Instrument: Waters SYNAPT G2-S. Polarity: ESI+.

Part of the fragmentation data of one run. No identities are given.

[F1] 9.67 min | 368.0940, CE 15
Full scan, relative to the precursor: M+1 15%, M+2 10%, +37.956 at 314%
[101.0638 Th, 12 | 102.0191 Th, 14 | 114.0527 Th, 24 | 114.0573 Th, 23 | 116.0183 Th, 22 | 132.0773 Th, 13 | 134.0055 Th, 27 | 153.0503 Th, 15 | 166.9524 Th, 11 | 171.1049 Th, 21 | 174.0195 Th, 21 | 176.0390 Th, 11 | 176.8759 Th, 999 | 178.8751 Th, 16 | 181.0596 Th, 12 | 237.1599 Th, 14 | 245.0565 Th, 16 | 270.9685 Th, 13]

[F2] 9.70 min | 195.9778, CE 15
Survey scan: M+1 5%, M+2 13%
[105.0192 Th, 729 | 105.8845 Th, 580 | 111.9868 Th, 419 | 117.8565 Th, 999 | 126.8896 Th, 364 | 126.9107 Th, 391 | 127.9355 Th, 500 | 129.1364 Th, 486 | 149.1709 Th, 891 | 162.1140 Th, 338 | 164.0295 Th, 419 | 164.7936 Th, 459 | 168.9918 Th, 580 | 175.9671 Th, 540 | 176.0214 Th, 338 | 176.1896 Th, 459 | 185.9525 Th, 459 | 193.0932 Th, 500]

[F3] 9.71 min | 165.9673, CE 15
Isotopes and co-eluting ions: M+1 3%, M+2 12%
[118.0903 Th, 859 | 120.0555 Th, 999 | 120.0818 Th, 880 | 139.0583 Th, 441 | 152.0636 Th, 325 | 153.0643 Th, 581]

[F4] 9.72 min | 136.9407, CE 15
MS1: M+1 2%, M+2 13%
[137.0427 Th, 197 | 137.0479 Th, 999]

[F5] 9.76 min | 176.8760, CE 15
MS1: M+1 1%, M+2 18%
[103.1292 Th, 827 | 106.1285 Th, 589 | 107.0447 Th, 385 | 108.0496 Th, 419 | 113.9310 Th, 521 | 117.9098 Th, 442 | 118.1382 Th, 396 | 125.1273 Th, 498 | 130.8483 Th, 387 | 130.8543 Th, 541 | 149.0721 Th, 419 | 150.0875 Th, 390 | 160.1416 Th, 476 | 164.1938 Th, 374 | 167.9569 Th, 464 | 172.0745 Th, 487 | 176.8724 Th, 367 | 176.8776 Th, 999]

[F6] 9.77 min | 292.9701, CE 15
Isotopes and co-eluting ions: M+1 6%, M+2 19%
[120.0591 Th, 731 | 131.0521 Th, 308 | 148.9894 Th, 481 | 164.0706 Th, 673 | 165.9633 Th, 888 | 165.9679 Th, 999 | 167.0740 Th, 308 | 169.8595 Th, 341 | 175.9649 Th, 346 | 195.9757 Th, 326 | 196.1960 Th, 442 | 212.8486 Th, 654 | 217.1196 Th, 289 | 218.0033 Th, 346 | 229.0628 Th, 365 | 251.2068 Th, 442 | 272.8244 Th, 346 | 276.1484 Th, 539]

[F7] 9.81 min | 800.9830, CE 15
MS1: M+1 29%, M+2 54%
[165.9651 Th, 74 | 176.8761 Th, 999 | 178.8742 Th, 237 | 212.8534 Th, 56 | 292.9728 Th, 52 | 314.7878 Th, 129 | 334.9679 Th, 50 | 372.9222 Th, 51 | 412.7631 Th, 73 | 452.7005 Th, 173 | 452.8915 Th, 49 | 454.6992 Th, 61 | 701.9656 Th, 379 | 701.9791 Th, 552 | 702.9792 Th, 288 | 703.9736 Th, 418 | 704.9770 Th, 56 | 739.9323 Th, 49]

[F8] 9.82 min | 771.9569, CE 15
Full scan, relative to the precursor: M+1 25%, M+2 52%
[165.9644 Th, 59 | 165.9713 Th, 29 | 176.8761 Th, 999 | 178.8736 Th, 331 | 180.8726 Th, 35 | 195.9772 Th, 25 | 292.9659 Th, 29 | 314.7888 Th, 47 | 316.7853 Th, 42 | 318.7859 Th, 37 | 452.6983 Th, 183 | 454.6982 Th, 87 | 550.6738 Th, 31 | 590.6017 Th, 47 | 590.6152 Th, 34 | 592.6017 Th, 44 | 592.6151 Th, 60 | 728.5198 Th, 36]

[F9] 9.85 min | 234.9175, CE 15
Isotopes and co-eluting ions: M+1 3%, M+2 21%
[108.0647 Th, 344 | 112.9979 Th, 246 | 128.9124 Th, 328 | 139.8418 Th, 410 | 143.0728 Th, 279 | 158.8663 Th, 311 | 185.0359 Th, 704 | 199.7754 Th, 344 | 203.0800 Th, 246 | 218.0424 Th, 999 | 222.7787 Th, 279 | 225.7683 Th, 360]

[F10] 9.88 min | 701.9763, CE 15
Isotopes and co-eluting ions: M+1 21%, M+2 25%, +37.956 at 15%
[176.8758 Th, 999 | 178.8740 Th, 184 | 190.8932 Th, 28 | 209.9832 Th, 21 | 211.9744 Th, 36 | 212.8526 Th, 49 | 310.9348 Th, 54 | 314.7874 Th, 57 | 316.9596 Th, 34 | 410.8432 Th, 25 | 410.9070 Th, 23 | 452.6967 Th, 91 | 452.7065 Th, 58 | 452.8871 Th, 22 | 507.0469 Th, 85 | 507.0633 Th, 26 | 592.6273 Th, 21 | 701.9706 Th, 293]

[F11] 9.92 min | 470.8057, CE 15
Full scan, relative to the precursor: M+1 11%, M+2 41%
[176.8755 Th, 999 | 177.8778 Th, 16 | 178.8743 Th, 199 | 180.8718 Th, 13]

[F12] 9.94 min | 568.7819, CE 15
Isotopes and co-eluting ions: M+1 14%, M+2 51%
[176.8758 Th, 999 | 177.8781 Th, 10 | 178.8740 Th, 187]

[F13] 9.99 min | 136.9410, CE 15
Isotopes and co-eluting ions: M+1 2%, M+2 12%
[101.9308 Th, 595 | 104.0807 Th, 613 | 104.9081 Th, 723 | 105.0673 Th, 617 | 107.0287 Th, 510 | 108.0430 Th, 999 | 110.9692 Th, 829 | 111.1086 Th, 446 | 120.8591 Th, 765 | 121.8457 Th, 723 | 122.1611 Th, 957 | 123.8883 Th, 914 | 127.9995 Th, 680 | 129.0716 Th, 489 | 130.1167 Th, 764 | 132.8802 Th, 974 | 132.8861 Th, 605 | 136.9426 Th, 510]

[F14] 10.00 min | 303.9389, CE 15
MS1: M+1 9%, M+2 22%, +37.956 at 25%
[124.0575 Th, 57 | 132.0837 Th, 60 | 136.0379 Th, 125 | 150.9646 Th, 74 | 165.9683 Th, 73 | 198.1256 Th, 65 | 211.8516 Th, 57 | 212.2378 Th, 999 | 212.9649 Th, 40 | 213.2329 Th, 40 | 213.2420 Th, 43 | 229.9009 Th, 60 | 240.1942 Th, 57 | 244.9095 Th, 40 | 258.9910 Th, 96 | 272.2759 Th, 48 | 285.3415 Th, 122]

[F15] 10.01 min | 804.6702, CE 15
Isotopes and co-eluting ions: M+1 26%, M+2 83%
[176.8761 Th, 999 | 178.8742 Th, 149 | 314.7872 Th, 350 | 316.7854 Th, 102 | 370.7525 Th, 96 | 412.7647 Th, 228 | 414.7604 Th, 87 | 452.6889 Th, 15 | 452.7012 Th, 78 | 454.6942 Th, 53 | 468.7247 Th, 20 | 468.7367 Th, 20 | 510.7394 Th, 58 | 512.7455 Th, 23 | 550.6714 Th, 27 | 566.7061 Th, 25 | 590.6090 Th, 36 | 608.7153 Th, 27]

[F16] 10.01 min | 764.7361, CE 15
[176.8757 Th, 999 | 178.8741 Th, 161 | 314.7845 Th, 29 | 314.7921 Th, 30 | 316.7857 Th, 22 | 330.8224 Th, 11 | 370.7490 Th, 14 | 372.7542 Th, 27 | 372.8291 Th, 61 | 374.8239 Th, 19 | 412.7616 Th, 19 | 470.7267 Th, 13]

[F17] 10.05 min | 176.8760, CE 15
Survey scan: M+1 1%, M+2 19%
[105.9553 Th, 217 | 111.0959 Th, 106 | 113.0625 Th, 156 | 120.0846 Th, 151 | 123.9106 Th, 106 | 134.8788 Th, 201 | 136.1790 Th, 228 | 138.0882 Th, 430 | 167.1389 Th, 167 | 172.1712 Th, 106 | 176.8726 Th, 315 | 176.8772 Th, 999]

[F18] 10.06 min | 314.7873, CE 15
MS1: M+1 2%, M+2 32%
[127.0578 Th, 13 | 146.0841 Th, 12 | 160.8836 Th, 12 | 169.0771 Th, 16 | 176.8756 Th, 999 | 176.9356 Th, 18 | 178.8740 Th, 160 | 255.0451 Th, 15 | 291.7960 Th, 13]

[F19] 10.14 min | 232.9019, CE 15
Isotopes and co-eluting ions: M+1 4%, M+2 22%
[107.0867 Th, 278 | 118.9386 Th, 296 | 121.0315 Th, 296 | 135.0489 Th, 481 | 135.0552 Th, 426 | 149.0811 Th, 999 | 161.0241 Th, 444 | 170.8720 Th, 277 | 172.0384 Th, 333 | 174.0765 Th, 314 | 181.1734 Th, 351 | 203.0824 Th, 351 | 221.2000 Th, 386]

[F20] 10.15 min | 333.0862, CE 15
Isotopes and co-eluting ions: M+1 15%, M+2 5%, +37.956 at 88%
[101.0183 Th, 283 | 112.0238 Th, 58 | 119.0875 Th, 65 | 130.0491 Th, 61 | 140.0185 Th, 60 | 158.0420 Th, 44 | 166.0412 Th, 71 | 167.0252 Th, 49 | 176.8738 Th, 68 | 184.0898 Th, 46 | 185.0369 Th, 89 | 204.0448 Th, 72 | 211.0751 Th, 50 | 240.2685 Th, 999 | 241.2740 Th, 237 | 270.0582 Th, 59 | 273.1272 Th, 49 | 316.0656 Th, 46]

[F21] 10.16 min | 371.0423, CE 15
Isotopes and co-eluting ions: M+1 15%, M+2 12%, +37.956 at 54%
[109.0373 Th, 18 | 110.0748 Th, 31 | 112.1510 Th, 16 | 119.0351 Th, 76 | 120.0125 Th, 47 | 128.0170 Th, 22 | 129.0037 Th, 45 | 136.0621 Th, 999 | 137.0659 Th, 94 | 172.0450 Th, 27 | 176.8755 Th, 339 | 178.8738 Th, 111 | 200.0350 Th, 19 | 218.0489 Th, 38 | 241.1516 Th, 21 | 242.1579 Th, 25 | 268.2628 Th, 17 | 353.1447 Th, 18]

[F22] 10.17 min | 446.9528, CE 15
[108.0511 Th, 457 | 110.0716 Th, 205 | 149.0268 Th, 275 | 176.8740 Th, 999 | 178.0639 Th, 315 | 178.8737 Th, 416 | 189.1028 Th, 228 | 197.9326 Th, 213 | 220.9725 Th, 260 | 222.9697 Th, 244 | 223.1513 Th, 228 | 249.0725 Th, 276 | 303.9560 Th, 299 | 309.1483 Th, 244 | 354.2894 Th, 331 | 361.0391 Th, 339 | 419.9373 Th, 386 | 439.0952 Th, 228]

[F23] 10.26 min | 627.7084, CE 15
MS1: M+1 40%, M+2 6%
[140.0946 Th, 318 | 176.8748 Th, 676 | 195.1121 Th, 325 | 208.9762 Th, 348 | 231.9923 Th, 340 | 260.9464 Th, 651 | 394.1079 Th, 377 | 417.0483 Th, 480 | 486.0367 Th, 850 | 510.1911 Th, 424 | 529.1646 Th, 429 | 538.2059 Th, 592 | 572.3544 Th, 325 | 582.7135 Th, 333 | 612.1823 Th, 444 | 614.1279 Th, 340 | 627.7031 Th, 999 | 627.7133 Th, 780]

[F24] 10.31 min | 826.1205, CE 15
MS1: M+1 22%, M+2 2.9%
[222.9877 Th, 999 | 224.9879 Th, 203 | 248.8947 Th, 324 | 250.0904 Th, 536 | 250.0986 Th, 295 | 432.9261 Th, 203 | 458.8358 Th, 228 | 477.0594 Th, 607 | 478.0569 Th, 187 | 478.0737 Th, 208 | 576.0289 Th, 406 | 642.8480 Th, 419 | 735.4594 Th, 188 | 736.3771 Th, 196 | 760.2318 Th, 196 | 761.4738 Th, 215 | 824.3802 Th, 241 | 826.1252 Th, 301]

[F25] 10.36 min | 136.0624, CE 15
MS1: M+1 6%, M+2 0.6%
[101.9957 Th, 181 | 119.0359 Th, 999 | 120.0409 Th, 229 | 136.0623 Th, 357 | 136.0662 Th, 278]

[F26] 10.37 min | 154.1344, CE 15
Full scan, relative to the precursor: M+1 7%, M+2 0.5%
[112.0886 Th, 999]

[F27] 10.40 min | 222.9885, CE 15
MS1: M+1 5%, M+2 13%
[102.9599 Th, 545 | 104.0188 Th, 581 | 104.0539 Th, 436 | 105.9182 Th, 581 | 110.9508 Th, 999 | 113.0961 Th, 418 | 119.9435 Th, 545 | 124.0908 Th, 545 | 128.9403 Th, 418 | 133.9261 Th, 454 | 148.0828 Th, 654 | 151.0243 Th, 490 | 160.9547 Th, 436 | 179.1262 Th, 436 | 185.0984 Th, 436 | 185.1338 Th, 509 | 193.1476 Th, 472 | 214.8811 Th, 581]

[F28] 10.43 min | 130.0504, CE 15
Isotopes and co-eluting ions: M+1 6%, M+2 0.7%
[130.0557 Th, 264 | 130.0659 Th, 999]

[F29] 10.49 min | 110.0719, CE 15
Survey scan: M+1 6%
[110.0718 Th, 999]

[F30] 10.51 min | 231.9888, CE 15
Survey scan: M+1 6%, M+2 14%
[114.0523 Th, 478 | 118.0638 Th, 695 | 130.0869 Th, 496 | 133.1070 Th, 890 | 137.0705 Th, 734 | 137.0984 Th, 500 | 138.1190 Th, 630 | 138.1473 Th, 608 | 140.1226 Th, 543 | 142.0847 Th, 608 | 143.0738 Th, 608 | 146.0511 Th, 521 | 170.0788 Th, 586 | 170.0848 Th, 652 | 178.1474 Th, 649 | 189.0950 Th, 506 | 189.1012 Th, 613 | 214.1114 Th, 999]

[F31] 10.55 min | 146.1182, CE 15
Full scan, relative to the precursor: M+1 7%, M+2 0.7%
[110.0249 Th, 192 | 129.1017 Th, 160 | 132.0685 Th, 171 | 132.8384 Th, 224 | 146.1174 Th, 999]

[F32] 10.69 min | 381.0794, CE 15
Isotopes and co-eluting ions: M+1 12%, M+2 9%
[107.0651 Th, 147 | 121.9483 Th, 119 | 134.0263 Th, 229 | 136.0618 Th, 999 | 153.0690 Th, 115 | 159.0367 Th, 114 | 162.0761 Th, 111 | 169.0644 Th, 124 | 176.8758 Th, 116 | 183.0770 Th, 168 | 186.1118 Th, 145 | 196.0325 Th, 134 | 203.1478 Th, 111 | 225.2549 Th, 108 | 240.2369 Th, 137 | 261.8658 Th, 199 | 294.0603 Th, 147 | 372.8950 Th, 124]

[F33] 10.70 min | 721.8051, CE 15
[104.0528 Th, 190 | 136.0621 Th, 265 | 136.0742 Th, 123 | 142.0899 Th, 119 | 143.1171 Th, 101 | 146.0640 Th, 180 | 212.1349 Th, 99 | 237.1333 Th, 112 | 293.1143 Th, 259 | 298.1602 Th, 128 | 303.1002 Th, 110 | 463.1923 Th, 99 | 472.2062 Th, 114 | 591.2278 Th, 115 | 642.7039 Th, 169 | 693.2473 Th, 99 | 721.8004 Th, 999 | 721.8149 Th, 706]

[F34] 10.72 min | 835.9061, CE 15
[184.1094 Th, 176 | 207.0312 Th, 189 | 218.2497 Th, 187 | 221.0862 Th, 244 | 243.9459 Th, 182 | 266.9970 Th, 200 | 281.0495 Th, 227 | 282.0509 Th, 171 | 283.0511 Th, 223 | 328.9708 Th, 197 | 350.9594 Th, 220 | 355.0651 Th, 290 | 356.0742 Th, 305 | 357.0668 Th, 191 | 357.0750 Th, 180 | 358.0639 Th, 280 | 676.1310 Th, 189 | 835.9053 Th, 999]

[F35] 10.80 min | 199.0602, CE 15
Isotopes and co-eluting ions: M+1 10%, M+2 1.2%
[109.0374 Th, 653 | 111.0670 Th, 538 | 112.0366 Th, 538 | 123.0587 Th, 692 | 124.0770 Th, 615 | 130.0654 Th, 577 | 130.1034 Th, 768 | 131.0608 Th, 753 | 137.0705 Th, 914 | 156.0798 Th, 999 | 157.0975 Th, 884 | 159.0767 Th, 577]

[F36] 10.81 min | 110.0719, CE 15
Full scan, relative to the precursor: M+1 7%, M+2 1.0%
[108.6332 Th, 999]

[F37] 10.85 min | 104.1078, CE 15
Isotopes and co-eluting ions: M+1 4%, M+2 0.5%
[104.2654 Th, 999]

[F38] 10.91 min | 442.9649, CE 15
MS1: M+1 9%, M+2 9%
[119.0357 Th, 394 | 136.0638 Th, 239 | 167.0439 Th, 317 | 202.1196 Th, 209 | 210.1083 Th, 309 | 216.9041 Th, 371 | 265.0155 Th, 206 | 265.0262 Th, 999 | 283.8059 Th, 309 | 308.0980 Th, 247 | 312.9250 Th, 255 | 322.7846 Th, 262 | 324.1161 Th, 309 | 330.9428 Th, 232 | 343.0247 Th, 317 | 366.7322 Th, 232 | 426.2820 Th, 224 | 442.9619 Th, 859]

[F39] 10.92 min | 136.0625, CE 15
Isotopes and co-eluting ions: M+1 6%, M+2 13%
[119.0328 Th, 818 | 121.0913 Th, 772 | 136.0618 Th, 999]

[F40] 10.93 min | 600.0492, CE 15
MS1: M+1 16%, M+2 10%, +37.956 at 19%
[136.0637 Th, 490 | 150.0949 Th, 68 | 155.0821 Th, 71 | 185.0892 Th, 77 | 250.0930 Th, 999 | 252.1013 Th, 95 | 252.9886 Th, 196 | 258.1305 Th, 77 | 310.1790 Th, 71 | 342.1648 Th, 68 | 348.0721 Th, 78 | 350.9653 Th, 200 | 350.9725 Th, 93 | 386.0190 Th, 71 | 386.0307 Th, 172 | 388.0379 Th, 118 | 503.1659 Th, 81 | 584.9467 Th, 71]

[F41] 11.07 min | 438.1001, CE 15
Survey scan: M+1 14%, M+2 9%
[110.0720 Th, 542 | 112.0500 Th, 534 | 116.0180 Th, 999 | 125.0721 Th, 435 | 136.0614 Th, 675 | 140.0573 Th, 425 | 158.0990 Th, 485 | 164.0835 Th, 376 | 176.0555 Th, 509 | 176.0851 Th, 415 | 177.0348 Th, 366 | 198.0597 Th, 475 | 295.0929 Th, 696 | 295.1009 Th, 401 | 318.0640 Th, 425 | 367.1415 Th, 376 | 396.2157 Th, 485 | 438.1046 Th, 770]

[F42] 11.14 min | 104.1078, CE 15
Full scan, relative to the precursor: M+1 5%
[104.1096 Th, 999]

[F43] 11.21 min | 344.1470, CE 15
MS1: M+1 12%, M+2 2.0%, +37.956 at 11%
[119.0360 Th, 70 | 136.0627 Th, 999]

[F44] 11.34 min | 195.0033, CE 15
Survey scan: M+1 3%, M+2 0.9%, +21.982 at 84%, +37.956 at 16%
[106.0641 Th, 475 | 108.0805 Th, 999 | 109.0791 Th, 450 | 111.0458 Th, 400 | 111.0572 Th, 524 | 113.0202 Th, 549 | 124.0779 Th, 575 | 135.0542 Th, 500 | 139.0175 Th, 774 | 145.0779 Th, 524 | 154.0495 Th, 394 | 160.0776 Th, 475 | 162.1014 Th, 350 | 165.0904 Th, 500 | 195.0069 Th, 475]

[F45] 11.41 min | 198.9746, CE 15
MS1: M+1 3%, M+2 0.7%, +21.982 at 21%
[110.0802 Th, 999 | 125.0734 Th, 375 | 157.0972 Th, 649 | 173.2028 Th, 624]

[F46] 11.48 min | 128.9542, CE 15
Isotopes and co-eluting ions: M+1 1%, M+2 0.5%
[109.1042 Th, 301 | 110.0812 Th, 247 | 115.8590 Th, 257 | 128.9524 Th, 999]

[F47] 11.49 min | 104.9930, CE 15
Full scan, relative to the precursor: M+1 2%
[100.8463 Th, 999 | 101.7931 Th, 394]

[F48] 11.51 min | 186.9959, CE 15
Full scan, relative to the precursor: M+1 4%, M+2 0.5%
[174.0784 Th, 944 | 180.5179 Th, 999]

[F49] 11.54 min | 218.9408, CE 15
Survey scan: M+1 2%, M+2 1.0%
[108.0396 Th, 158 | 112.9418 Th, 281 | 114.9856 Th, 489 | 116.1485 Th, 288 | 124.9343 Th, 335 | 124.9385 Th, 999 | 147.9150 Th, 331 | 162.1198 Th, 165 | 164.8017 Th, 165 | 172.9756 Th, 173 | 173.2143 Th, 245 | 177.0909 Th, 173 | 190.8009 Th, 223 | 200.8458 Th, 230 | 202.8702 Th, 209 | 211.1556 Th, 194 | 214.0139 Th, 259 | 218.9392 Th, 288]

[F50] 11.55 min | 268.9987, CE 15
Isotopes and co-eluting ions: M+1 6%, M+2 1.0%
[104.9920 Th, 358 | 118.9732 Th, 15 | 128.9582 Th, 36 | 129.0656 Th, 10 | 136.0617 Th, 16 | 155.0178 Th, 11 | 186.9116 Th, 999 | 187.0164 Th, 19 | 187.8378 Th, 12 | 188.9145 Th, 10 | 202.8853 Th, 12 | 206.9024 Th, 19 | 210.9099 Th, 11 | 212.0632 Th, 21 | 227.1457 Th, 14 | 243.7530 Th, 17 | 253.0598 Th, 12 | 265.9374 Th, 12]

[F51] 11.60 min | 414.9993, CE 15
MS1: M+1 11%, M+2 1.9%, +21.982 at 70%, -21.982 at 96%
[124.9391 Th, 15 | 128.9542 Th, 289 | 142.9456 Th, 27 | 144.9275 Th, 23 | 164.9306 Th, 411 | 181.0107 Th, 999 | 182.0072 Th, 21 | 182.0123 Th, 52 | 186.9133 Th, 24 | 202.9915 Th, 72 | 256.9783 Th, 32 | 278.9620 Th, 17 | 282.9611 Th, 14 | 292.8734 Th, 14 | 313.0525 Th, 308 | 314.0540 Th, 33 | 414.9998 Th, 88]

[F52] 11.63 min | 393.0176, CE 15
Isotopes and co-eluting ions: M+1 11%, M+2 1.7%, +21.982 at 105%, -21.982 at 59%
[124.9387 Th, 249 | 128.9548 Th, 51 | 141.9413 Th, 21 | 142.9487 Th, 787 | 159.0282 Th, 260 | 181.0103 Th, 999 | 182.0123 Th, 70 | 186.9128 Th, 14 | 196.9598 Th, 42 | 238.9677 Th, 53 | 256.9805 Th, 463 | 257.9827 Th, 19 | 291.0692 Th, 78 | 313.0509 Th, 10 | 393.0173 Th, 121]

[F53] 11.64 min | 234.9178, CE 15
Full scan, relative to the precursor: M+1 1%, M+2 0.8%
[104.9946 Th, 58 | 107.0505 Th, 63 | 108.0442 Th, 52 | 111.0566 Th, 96 | 119.0589 Th, 61 | 122.0875 Th, 71 | 123.0942 Th, 63 | 128.9530 Th, 999 | 128.9576 Th, 311 | 129.0653 Th, 52 | 135.1235 Th, 77 | 137.0223 Th, 190 | 148.0891 Th, 50 | 148.9375 Th, 121 | 160.1304 Th, 69 | 164.9338 Th, 71 | 174.0495 Th, 58 | 216.1223 Th, 52]

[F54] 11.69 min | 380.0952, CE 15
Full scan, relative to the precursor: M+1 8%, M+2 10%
[128.9547 Th, 999 | 164.9306 Th, 295 | 174.0156 Th, 38 | 186.9105 Th, 90 | 186.9156 Th, 50 | 189.0231 Th, 68 | 189.0289 Th, 59 | 196.9638 Th, 38 | 199.0465 Th, 34 | 217.0532 Th, 58 | 217.0584 Th, 31 | 243.0341 Th, 32 | 262.9631 Th, 84 | 280.9752 Th, 64 | 301.0485 Th, 33 | 318.0713 Th, 30 | 340.8818 Th, 152 | 380.0941 Th, 156]

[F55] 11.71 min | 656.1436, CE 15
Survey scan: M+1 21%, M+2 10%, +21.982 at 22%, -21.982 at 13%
[128.9539 Th, 136 | 164.9314 Th, 24 | 181.9854 Th, 22 | 186.9133 Th, 26 | 211.9967 Th, 737 | 212.9996 Th, 31 | 213.9944 Th, 37 | 288.8612 Th, 28 | 296.0204 Th, 45 | 305.0827 Th, 28 | 347.0946 Th, 57 | 407.1136 Th, 29 | 467.1363 Th, 999 | 468.1391 Th, 190 | 468.1519 Th, 29 | 469.1405 Th, 62 | 509.9796 Th, 38 | 656.1409 Th, 560]

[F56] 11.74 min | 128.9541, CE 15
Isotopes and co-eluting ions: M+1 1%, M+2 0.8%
[102.8673 Th, 615 | 106.9075 Th, 403 | 106.9485 Th, 269 | 108.9380 Th, 999 | 115.9127 Th, 480 | 116.9706 Th, 327 | 123.0035 Th, 288 | 128.9527 Th, 461]

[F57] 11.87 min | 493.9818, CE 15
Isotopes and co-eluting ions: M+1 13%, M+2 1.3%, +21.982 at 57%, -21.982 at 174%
[124.9373 Th, 103 | 126.0260 Th, 54 | 136.0633 Th, 84 | 142.9486 Th, 116 | 164.9305 Th, 560 | 186.9130 Th, 247 | 202.9931 Th, 56 | 234.9333 Th, 64 | 266.8772 Th, 286 | 288.8575 Th, 181 | 374.0232 Th, 999 | 375.0245 Th, 69 | 392.0259 Th, 82 | 392.0374 Th, 82 | 396.2486 Th, 52 | 419.2278 Th, 51 | 475.1540 Th, 53 | 493.9835 Th, 66]

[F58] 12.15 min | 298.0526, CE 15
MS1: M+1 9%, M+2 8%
[107.0560 Th, 538 | 110.0627 Th, 706 | 113.0341 Th, 545 | 130.0514 Th, 870 | 131.0417 Th, 721 | 131.0453 Th, 855 | 145.0989 Th, 738 | 146.9890 Th, 610 | 148.0866 Th, 513 | 153.1017 Th, 492 | 177.0309 Th, 488 | 177.0373 Th, 977 | 178.0946 Th, 507 | 203.1521 Th, 999 | 229.1278 Th, 439 | 239.1117 Th, 517 | 253.1608 Th, 663 | 255.1526 Th, 502]

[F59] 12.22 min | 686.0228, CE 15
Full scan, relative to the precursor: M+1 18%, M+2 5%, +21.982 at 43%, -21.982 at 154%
[124.9377 Th, 376 | 130.0519 Th, 316 | 185.0385 Th, 264 | 204.9039 Th, 214 | 222.9125 Th, 293 | 222.9198 Th, 330 | 231.0434 Th, 999 | 232.0452 Th, 224 | 336.9468 Th, 244 | 341.0187 Th, 232 | 342.0151 Th, 253 | 355.0671 Th, 281 | 355.0789 Th, 224 | 357.0664 Th, 394 | 413.0581 Th, 263 | 459.1339 Th, 460 | 557.1116 Th, 402 | 588.1703 Th, 311]

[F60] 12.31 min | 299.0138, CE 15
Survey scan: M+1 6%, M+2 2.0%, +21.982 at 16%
[108.0818 Th, 945 | 124.1123 Th, 553 | 137.0728 Th, 572 | 146.0607 Th, 731 | 169.0985 Th, 855 | 173.1393 Th, 606 | 176.0701 Th, 535 | 181.0840 Th, 892 | 190.9542 Th, 535 | 193.1075 Th, 877 | 197.1033 Th, 571 | 205.0728 Th, 589 | 207.0742 Th, 767 | 213.1006 Th, 642 | 219.0025 Th, 874 | 225.1327 Th, 731 | 238.0578 Th, 571 | 281.0546 Th, 999]

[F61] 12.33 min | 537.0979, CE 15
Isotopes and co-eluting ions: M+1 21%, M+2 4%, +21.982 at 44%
[119.0357 Th, 34 | 130.0507 Th, 34 | 131.0461 Th, 43 | 136.0623 Th, 999 | 137.0647 Th, 71 | 142.0875 Th, 47 | 177.0334 Th, 68 | 184.0979 Th, 40 | 185.0390 Th, 29 | 231.0440 Th, 60 | 261.1265 Th, 60 | 293.0935 Th, 36 | 293.0999 Th, 81 | 410.0253 Th, 32 | 428.0356 Th, 69 | 437.1517 Th, 180 | 438.1538 Th, 37 | 508.0006 Th, 49]

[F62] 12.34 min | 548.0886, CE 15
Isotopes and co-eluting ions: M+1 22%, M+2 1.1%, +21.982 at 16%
[136.0625 Th, 999 | 137.0641 Th, 53 | 177.0343 Th, 54 | 184.0988 Th, 53 | 200.9333 Th, 96 | 222.9155 Th, 56 | 293.0988 Th, 146 | 302.8780 Th, 73 | 312.0496 Th, 189 | 314.9626 Th, 57 | 315.0811 Th, 102 | 330.0604 Th, 220 | 334.0309 Th, 189 | 428.0349 Th, 76 | 432.0079 Th, 107 | 437.1521 Th, 230 | 459.1299 Th, 65 | 486.1075 Th, 65]

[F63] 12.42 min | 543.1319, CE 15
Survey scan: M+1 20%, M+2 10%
[112.0864 Th, 28 | 129.1021 Th, 16 | 136.0633 Th, 35 | 164.9303 Th, 33 | 171.1174 Th, 17 | 184.0895 Th, 20 | 202.0723 Th, 17 | 216.0542 Th, 24 | 277.0740 Th, 14 | 280.1381 Th, 16 | 312.9159 Th, 16 | 329.1936 Th, 14 | 330.0780 Th, 17 | 354.1693 Th, 17 | 403.4741 Th, 22 | 483.1170 Th, 26 | 486.4338 Th, 17 | 543.1306 Th, 999]

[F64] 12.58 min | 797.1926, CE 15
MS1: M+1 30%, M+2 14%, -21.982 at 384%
[204.0859 Th, 96 | 233.0026 Th, 86 | 299.0131 Th, 112 | 362.0441 Th, 228 | 377.0547 Th, 223 | 443.0652 Th, 516 | 444.0675 Th, 90 | 504.1163 Th, 116 | 505.1182 Th, 105 | 506.0895 Th, 170 | 506.1016 Th, 223 | 572.1085 Th, 280 | 633.1589 Th, 156 | 668.1442 Th, 216 | 677.1514 Th, 226 | 753.1865 Th, 102 | 753.2024 Th, 205 | 797.1868 Th, 999]

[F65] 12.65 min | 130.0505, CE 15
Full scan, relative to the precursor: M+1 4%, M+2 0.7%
[113.0813 Th, 999 | 116.0544 Th, 676]

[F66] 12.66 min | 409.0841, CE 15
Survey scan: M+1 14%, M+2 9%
[109.0767 Th, 64 | 111.0031 Th, 28 | 113.0190 Th, 51 | 117.1057 Th, 27 | 134.0300 Th, 58 | 139.0322 Th, 80 | 153.0672 Th, 75 | 159.0253 Th, 36 | 185.0390 Th, 535 | 186.0414 Th, 36 | 199.0704 Th, 78 | 199.0773 Th, 36 | 231.0441 Th, 999 | 232.0403 Th, 36 | 232.0472 Th, 52 | 232.0524 Th, 46 | 233.0381 Th, 46 | 270.1616 Th, 29]

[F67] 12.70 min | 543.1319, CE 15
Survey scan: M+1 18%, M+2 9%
[542.1486 Th, 14 | 543.1323 Th, 999]

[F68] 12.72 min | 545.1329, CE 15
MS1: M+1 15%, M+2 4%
[110.0719 Th, 11 | 126.0572 Th, 14 | 139.1221 Th, 9 | 147.0038 Th, 14 | 171.0715 Th, 9 | 207.1149 Th, 9 | 253.0392 Th, 10 | 267.0407 Th, 16 | 267.0468 Th, 9 | 309.0488 Th, 10 | 311.7144 Th, 11 | 312.0504 Th, 12 | 509.0789 Th, 13 | 534.2829 Th, 9 | 541.9613 Th, 11 | 543.1240 Th, 11 | 543.1506 Th, 9 | 545.1340 Th, 999]

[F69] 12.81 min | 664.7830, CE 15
[136.0602 Th, 63 | 147.0923 Th, 999 | 148.0956 Th, 164 | 341.0905 Th, 38 | 359.0988 Th, 213 | 456.7238 Th, 81 | 457.2279 Th, 77 | 515.9312 Th, 38 | 527.1459 Th, 35 | 533.2209 Th, 40 | 534.2202 Th, 49 | 538.0554 Th, 35 | 635.7650 Th, 263 | 635.7846 Th, 35 | 636.2639 Th, 58 | 636.2857 Th, 69 | 636.7679 Th, 108 | 664.7819 Th, 50]

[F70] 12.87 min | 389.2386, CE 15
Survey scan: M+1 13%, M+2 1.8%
[112.0756 Th, 999 | 113.0580 Th, 376 | 128.0683 Th, 395 | 129.1031 Th, 956 | 130.0520 Th, 385 | 130.0895 Th, 709 | 139.0815 Th, 376 | 157.1000 Th, 584 | 171.1132 Th, 369 | 172.0257 Th, 430 | 175.1158 Th, 470 | 181.1089 Th, 428 | 195.2251 Th, 699 | 199.1080 Th, 555 | 208.0646 Th, 463 | 215.0510 Th, 678 | 256.1279 Th, 407 | 256.1393 Th, 386]

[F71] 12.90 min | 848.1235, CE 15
[123.9495 Th, 649 | 129.1018 Th, 756 | 161.0327 Th, 510 | 169.1811 Th, 477 | 219.9452 Th, 738 | 291.8890 Th, 675 | 511.4035 Th, 589 | 763.0353 Th, 778 | 792.7493 Th, 900 | 822.5682 Th, 517 | 824.7057 Th, 791 | 832.1398 Th, 999 | 838.6367 Th, 792 | 839.3060 Th, 602 | 841.3346 Th, 510 | 844.4202 Th, 526 | 844.4568 Th, 725 | 845.8184 Th, 497]

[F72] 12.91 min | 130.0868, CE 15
[119.3764 Th, 553 | 130.0887 Th, 999]

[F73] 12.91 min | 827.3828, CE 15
[110.0714 Th, 787 | 120.0795 Th, 938 | 130.1080 Th, 895 | 168.0808 Th, 999 | 226.1582 Th, 634 | 533.1146 Th, 665 | 602.0025 Th, 919 | 704.7419 Th, 982 | 748.2785 Th, 657 | 788.7818 Th, 753 | 791.9031 Th, 705 | 800.1226 Th, 808 | 802.7299 Th, 636 | 804.6404 Th, 736 | 813.6127 Th, 650 | 821.1349 Th, 840 | 821.7935 Th, 879 | 823.4413 Th, 832]

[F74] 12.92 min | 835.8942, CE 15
[110.0734 Th, 982 | 120.0817 Th, 999 | 155.0827 Th, 805 | 169.1351 Th, 588 | 283.0482 Th, 775 | 357.0706 Th, 652 | 422.9509 Th, 532 | 425.2050 Th, 628 | 654.8669 Th, 682 | 694.8566 Th, 528 | 715.3641 Th, 595 | 752.1026 Th, 561 | 759.0882 Th, 708 | 793.7298 Th, 528 | 804.9097 Th, 708 | 806.7574 Th, 822 | 819.0648 Th, 735 | 820.0042 Th, 695]
